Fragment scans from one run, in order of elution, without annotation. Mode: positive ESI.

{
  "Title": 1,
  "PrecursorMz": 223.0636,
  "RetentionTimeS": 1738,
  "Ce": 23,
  "peaks": [[92.029,19],[139.010,20],[223.063,100]]
}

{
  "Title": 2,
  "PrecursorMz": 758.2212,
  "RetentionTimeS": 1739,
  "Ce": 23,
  "peaks": [[89.955,5],[108.100,4],[149.045,12],[167.056,11],[172.880,5],[202.089,10],[221.085,14],[225.043,11],[239.095,19],[281.051,33],[295.104,6],[299.061,100],[339.092,5],[341.018,13],[355.070,39],[358.021,6],[359.028,33],[415.036,41],[429.089,56],[503.107,46],[671.607,5],[758.220,7]]
}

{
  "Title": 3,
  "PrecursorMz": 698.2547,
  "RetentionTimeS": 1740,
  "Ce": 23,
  "peaks": [[221.085,53],[295.102,100],[560.727,54],[613.342,64],[658.303,58]]
}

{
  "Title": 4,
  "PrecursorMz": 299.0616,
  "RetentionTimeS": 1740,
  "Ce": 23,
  "peaks": [[71.919,67],[73.906,71],[105.112,91],[225.128,100]]
}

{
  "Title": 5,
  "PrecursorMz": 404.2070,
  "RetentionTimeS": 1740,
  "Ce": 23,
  "peaks": [[56.300,82],[64.578,68],[70.433,85],[73.176,83],[84.117,80],[149.296,72],[203.766,81],[228.965,100],[390.596,83]]
}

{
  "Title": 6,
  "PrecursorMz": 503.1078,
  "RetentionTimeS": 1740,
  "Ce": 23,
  "peaks": [[80.972,25],[149.045,30],[190.857,29],[250.725,25],[265.230,32],[281.052,29],[299.062,81],[299.320,27],[309.985,29],[389.316,33],[397.871,32],[415.036,100],[451.999,25]]
}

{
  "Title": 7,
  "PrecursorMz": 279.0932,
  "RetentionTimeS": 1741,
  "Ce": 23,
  "peaks": [[135.995,5],[165.071,5],[228.965,6],[279.093,100]]
}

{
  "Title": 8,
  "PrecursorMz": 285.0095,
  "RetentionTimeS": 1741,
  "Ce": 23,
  "peaks": [[202.089,100],[228.968,55]]
}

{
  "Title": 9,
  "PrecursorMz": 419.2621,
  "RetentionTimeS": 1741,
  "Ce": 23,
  "peaks": [[55.927,92],[67.969,91],[108.953,90],[129.973,87],[265.745,100],[324.319,98],[329.914,96]]
}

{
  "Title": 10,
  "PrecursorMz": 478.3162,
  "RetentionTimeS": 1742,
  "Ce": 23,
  "peaks": [[66.899,56],[154.062,51],[185.815,51],[202.089,100]]
}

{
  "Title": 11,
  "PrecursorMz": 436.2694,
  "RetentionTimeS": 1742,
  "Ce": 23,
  "peaks": [[88.978,100],[99.940,70],[130.048,76],[290.141,74],[363.885,65]]
}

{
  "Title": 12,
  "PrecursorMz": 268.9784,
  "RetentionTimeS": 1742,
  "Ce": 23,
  "peaks": [[66.919,96],[76.874,97],[107.889,91],[111.053,98],[193.248,100]]
}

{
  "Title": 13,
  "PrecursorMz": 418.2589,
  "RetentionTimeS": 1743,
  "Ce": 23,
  "peaks": [[63.902,60],[74.035,53],[96.962,65],[107.966,55],[202.089,100],[350.346,65]]
}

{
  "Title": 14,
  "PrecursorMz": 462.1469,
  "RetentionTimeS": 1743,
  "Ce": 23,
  "peaks": [[56.111,36],[94.322,33],[97.243,37],[142.261,36],[148.566,32],[154.334,37],[202.089,64],[228.960,100],[369.846,39]]
}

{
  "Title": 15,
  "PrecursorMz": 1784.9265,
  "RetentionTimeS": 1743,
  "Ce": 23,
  "peaks": [[163.981,56],[202.089,100],[234.668,56],[285.176,62],[305.795,50],[374.254,55],[405.067,57],[486.832,55],[512.545,53],[1003.393,56],[1123.965,59],[1542.414,65]]
}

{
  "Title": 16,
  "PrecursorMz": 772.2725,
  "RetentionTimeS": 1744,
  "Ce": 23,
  "peaks": [[90.743,19],[99.896,19],[156.438,17],[191.721,22],[202.089,33],[228.966,100]]
}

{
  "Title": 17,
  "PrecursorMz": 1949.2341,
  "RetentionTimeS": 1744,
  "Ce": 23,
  "peaks": [[177.963,91],[184.098,82],[242.462,80],[250.748,77],[798.116,99],[871.148,93],[921.357,85],[1198.078,100],[1202.357,99],[1721.087,92]]
}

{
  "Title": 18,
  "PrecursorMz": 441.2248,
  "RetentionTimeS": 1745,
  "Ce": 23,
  "peaks": [[52.002,4],[81.965,4],[262.118,4],[332.287,3],[357.016,4],[365.157,4],[391.042,4],[441.224,100]]
}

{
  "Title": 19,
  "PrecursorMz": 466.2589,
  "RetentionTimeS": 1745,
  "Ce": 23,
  "peaks": [[58.954,56],[106.075,61],[112.013,54],[183.041,58],[202.089,100],[266.976,57],[385.209,59]]
}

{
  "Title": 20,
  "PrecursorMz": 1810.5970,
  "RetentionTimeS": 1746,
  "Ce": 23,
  "peaks": [[555.968,77],[824.250,91],[1397.025,93],[1807.104,100]]
}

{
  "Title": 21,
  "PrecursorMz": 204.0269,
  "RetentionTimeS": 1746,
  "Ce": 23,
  "peaks": [[85.120,10],[88.979,11],[91.014,12],[93.991,14],[202.089,24],[204.027,100]]
}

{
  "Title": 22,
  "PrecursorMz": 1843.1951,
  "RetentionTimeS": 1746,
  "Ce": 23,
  "peaks": [[163.261,20],[164.702,19],[168.450,18],[186.564,20],[186.844,21],[187.144,23],[188.381,22],[202.078,100],[293.262,20],[311.096,20],[711.753,20],[1628.458,25]]
}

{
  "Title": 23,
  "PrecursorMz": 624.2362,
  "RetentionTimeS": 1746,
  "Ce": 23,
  "peaks": [[65.936,15],[97.119,17],[202.078,100],[228.968,18]]
}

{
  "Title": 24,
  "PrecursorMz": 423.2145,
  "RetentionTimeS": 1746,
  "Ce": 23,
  "peaks": [[54.069,7],[202.078,38],[228.958,8],[228.971,15],[347.913,7],[423.214,100]]
}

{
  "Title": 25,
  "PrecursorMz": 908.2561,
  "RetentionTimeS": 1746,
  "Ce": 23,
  "peaks": [[99.959,19],[202.078,100],[212.917,27],[212.931,17],[228.955,18],[239.095,23],[279.267,16],[304.282,17],[355.072,31],[395.423,17],[424.099,18],[424.132,20],[431.944,19],[610.437,18],[777.826,20],[836.946,20]]
}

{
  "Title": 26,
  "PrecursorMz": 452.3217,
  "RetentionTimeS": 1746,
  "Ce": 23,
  "peaks": [[70.928,15],[74.999,16],[131.911,14],[202.078,100],[228.965,21],[246.983,14],[281.774,15],[435.242,16]]
}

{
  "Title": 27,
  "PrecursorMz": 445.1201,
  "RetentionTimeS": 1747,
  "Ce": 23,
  "peaks": [[62.053,17],[127.144,16],[132.991,20],[143.958,18],[202.077,100],[216.997,22],[220.063,21],[265.018,23],[359.030,19]]
}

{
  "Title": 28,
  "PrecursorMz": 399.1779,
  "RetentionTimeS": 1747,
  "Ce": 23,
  "peaks": [[52.019,2],[202.078,11],[228.962,3],[322.015,2],[345.895,2],[393.992,2],[399.178,100]]
}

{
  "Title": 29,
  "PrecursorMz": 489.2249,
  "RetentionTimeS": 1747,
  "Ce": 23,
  "peaks": [[116.031,5],[193.970,5],[202.078,34],[418.997,6],[489.225,100]]
}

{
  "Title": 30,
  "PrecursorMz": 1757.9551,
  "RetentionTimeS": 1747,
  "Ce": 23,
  "peaks": [[189.602,18],[202.077,100],[223.600,20],[309.795,18],[348.323,22],[348.348,22],[664.785,20],[1088.913,20],[1350.698,22],[1435.234,18]]
}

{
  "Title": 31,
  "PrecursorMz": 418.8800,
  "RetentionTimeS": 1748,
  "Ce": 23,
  "peaks": [[53.990,18],[72.295,20],[96.437,19],[202.078,100],[320.726,23]]
}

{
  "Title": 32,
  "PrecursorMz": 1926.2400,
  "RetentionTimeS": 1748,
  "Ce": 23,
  "peaks": [[159.205,18],[159.215,20],[194.537,17],[202.078,100],[454.791,19],[642.292,20],[971.708,20],[1256.810,19],[1372.578,19]]
}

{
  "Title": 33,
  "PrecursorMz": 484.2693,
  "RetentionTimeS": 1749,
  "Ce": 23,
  "peaks": [[70.993,42],[89.915,44],[104.014,46],[116.157,39],[158.059,44],[172.892,44],[383.855,46],[443.887,44],[484.274,100]]
}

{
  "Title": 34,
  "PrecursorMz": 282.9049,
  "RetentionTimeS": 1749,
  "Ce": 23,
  "peaks": [[108.083,47],[181.798,55],[197.962,55],[202.089,100],[226.210,49],[270.986,48]]
}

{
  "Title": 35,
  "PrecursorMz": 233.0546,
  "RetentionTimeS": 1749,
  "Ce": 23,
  "peaks": [[72.974,13],[109.980,13],[174.855,14],[174.995,13],[202.089,24],[233.054,100]]
}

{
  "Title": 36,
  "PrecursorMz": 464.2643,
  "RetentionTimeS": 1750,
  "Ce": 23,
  "peaks": [[57.039,46],[142.981,57],[196.803,52],[202.089,100],[228.963,73],[252.125,52],[366.340,62]]
}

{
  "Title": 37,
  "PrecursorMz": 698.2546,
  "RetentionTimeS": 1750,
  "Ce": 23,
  "peaks": [[118.921,64],[191.227,57],[202.089,100],[295.104,95],[374.898,60],[468.133,57],[492.136,64],[571.928,77]]
}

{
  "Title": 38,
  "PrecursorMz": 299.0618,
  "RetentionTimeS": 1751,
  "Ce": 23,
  "peaks": [[51.961,62],[66.971,58],[87.055,55],[111.126,65],[112.073,52],[144.970,49],[162.207,49],[180.146,58],[202.089,100]]
}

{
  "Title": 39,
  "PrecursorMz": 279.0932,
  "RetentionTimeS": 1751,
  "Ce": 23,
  "peaks": [[170.857,4],[237.003,4],[254.735,4],[279.093,100]]
}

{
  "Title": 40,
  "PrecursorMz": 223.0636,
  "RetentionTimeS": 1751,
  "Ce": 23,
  "peaks": [[56.939,17],[91.878,15],[171.917,20],[201.036,16],[223.064,100]]
}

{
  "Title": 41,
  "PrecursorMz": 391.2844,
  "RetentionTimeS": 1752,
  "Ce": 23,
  "peaks": [[138.049,34],[228.959,100],[228.974,74],[337.022,38]]
}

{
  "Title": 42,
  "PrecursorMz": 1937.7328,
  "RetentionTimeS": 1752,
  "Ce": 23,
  "peaks": [[153.370,36],[154.105,38],[163.835,40],[165.069,39],[167.045,42],[202.066,100],[228.968,58],[244.206,40],[288.122,47],[390.680,41],[695.011,47],[775.071,47],[866.580,50],[1029.443,52],[1680.304,47],[1715.800,45],[1751.576,47]]
}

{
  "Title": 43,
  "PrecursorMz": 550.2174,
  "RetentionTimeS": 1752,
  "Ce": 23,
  "peaks": [[58.952,48],[100.124,47],[108.107,48],[124.834,49],[202.089,100],[265.726,48],[346.313,49]]
}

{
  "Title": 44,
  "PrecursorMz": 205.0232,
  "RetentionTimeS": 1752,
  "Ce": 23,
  "peaks": [[59.947,10],[88.978,20],[115.917,8],[205.023,100]]
}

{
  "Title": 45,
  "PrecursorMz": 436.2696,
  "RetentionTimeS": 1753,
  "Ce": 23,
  "peaks": [[88.978,94],[90.051,81],[135.149,84],[150.020,73],[225.939,87],[235.083,100],[399.414,93]]
}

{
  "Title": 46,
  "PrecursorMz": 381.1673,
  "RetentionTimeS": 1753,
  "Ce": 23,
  "peaks": [[74.095,6],[96.855,6],[128.018,7],[140.177,6],[279.046,6],[381.167,100]]
}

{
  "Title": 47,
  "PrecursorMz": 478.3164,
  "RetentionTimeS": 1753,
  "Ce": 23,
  "peaks": [[71.055,65],[225.008,70],[228.965,100],[271.221,70],[386.664,65],[475.343,65]]
}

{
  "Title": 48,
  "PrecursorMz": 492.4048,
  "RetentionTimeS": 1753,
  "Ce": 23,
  "peaks": [[65.927,58],[202.066,100],[202.089,100],[318.843,53],[432.932,56],[473.141,47]]
}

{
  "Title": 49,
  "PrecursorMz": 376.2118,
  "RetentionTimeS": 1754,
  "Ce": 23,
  "peaks": [[54.031,49],[88.978,100],[175.871,51],[308.376,46],[336.957,54]]
}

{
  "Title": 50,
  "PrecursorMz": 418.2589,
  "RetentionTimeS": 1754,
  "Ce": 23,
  "peaks": [[52.114,83],[60.431,86],[78.165,82],[94.611,85],[137.600,98],[223.785,78],[271.630,100],[312.879,84]]
}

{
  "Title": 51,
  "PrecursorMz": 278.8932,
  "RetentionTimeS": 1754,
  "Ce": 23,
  "peaks": [[56.035,49],[83.061,58],[104.036,61],[174.223,56],[202.089,100],[228.968,58]]
}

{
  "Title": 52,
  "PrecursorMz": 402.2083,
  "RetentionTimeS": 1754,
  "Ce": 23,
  "peaks": [[202.089,100],[235.188,55],[239.754,60],[297.240,57],[362.976,63]]
}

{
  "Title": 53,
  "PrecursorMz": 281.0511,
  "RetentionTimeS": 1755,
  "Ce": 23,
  "peaks": [[103.094,40],[107.107,44],[204.899,45],[228.961,44],[240.135,39],[281.051,100]]
}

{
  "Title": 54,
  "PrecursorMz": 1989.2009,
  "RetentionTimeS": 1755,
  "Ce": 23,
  "peaks": [[157.343,84],[223.757,85],[260.172,84],[267.144,89],[370.478,96],[428.135,100]]
}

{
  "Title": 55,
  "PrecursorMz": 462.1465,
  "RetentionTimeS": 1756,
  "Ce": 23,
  "peaks": [[64.949,71],[226.750,71],[228.962,100],[389.776,88],[423.790,70]]
}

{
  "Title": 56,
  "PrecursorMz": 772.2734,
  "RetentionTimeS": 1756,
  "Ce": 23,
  "peaks": [[84.112,92],[108.036,84],[182.964,83],[285.263,92],[317.149,100],[359.963,89],[386.709,82],[615.101,90],[635.995,94]]
}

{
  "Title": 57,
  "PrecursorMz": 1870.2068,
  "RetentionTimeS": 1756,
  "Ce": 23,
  "peaks": [[167.248,79],[238.105,100],[243.007,79],[257.291,79],[257.617,88],[262.102,83],[262.733,87],[265.838,74],[266.456,95],[285.105,89],[346.971,74]]
}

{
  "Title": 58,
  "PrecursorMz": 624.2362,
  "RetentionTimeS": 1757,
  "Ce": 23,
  "peaks": [[73.077,68],[100.017,93],[139.858,76],[228.968,100]]
}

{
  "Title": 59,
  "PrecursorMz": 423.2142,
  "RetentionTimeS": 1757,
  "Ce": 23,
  "peaks": [[68.022,5],[80.023,6],[173.962,5],[228.971,10],[229.855,5],[324.202,5],[423.214,100]]
}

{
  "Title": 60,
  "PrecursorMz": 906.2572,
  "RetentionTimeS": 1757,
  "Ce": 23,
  "peaks": [[132.016,28],[136.973,25],[148.030,30],[228.777,25],[228.961,100],[301.301,30],[355.070,49],[417.156,26],[429.088,56],[578.401,26],[729.400,29]]
}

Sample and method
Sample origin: Homo sapiens
Instrument: Thermo Orbitrap Exploris 240
Study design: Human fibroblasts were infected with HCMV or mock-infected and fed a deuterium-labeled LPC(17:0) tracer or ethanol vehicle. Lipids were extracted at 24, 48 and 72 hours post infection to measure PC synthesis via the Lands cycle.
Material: cultured fibroblast cells
Treatment: mock infection
Time: 24 hours post infection
Strain: HFF-hTERT fibroblasts
This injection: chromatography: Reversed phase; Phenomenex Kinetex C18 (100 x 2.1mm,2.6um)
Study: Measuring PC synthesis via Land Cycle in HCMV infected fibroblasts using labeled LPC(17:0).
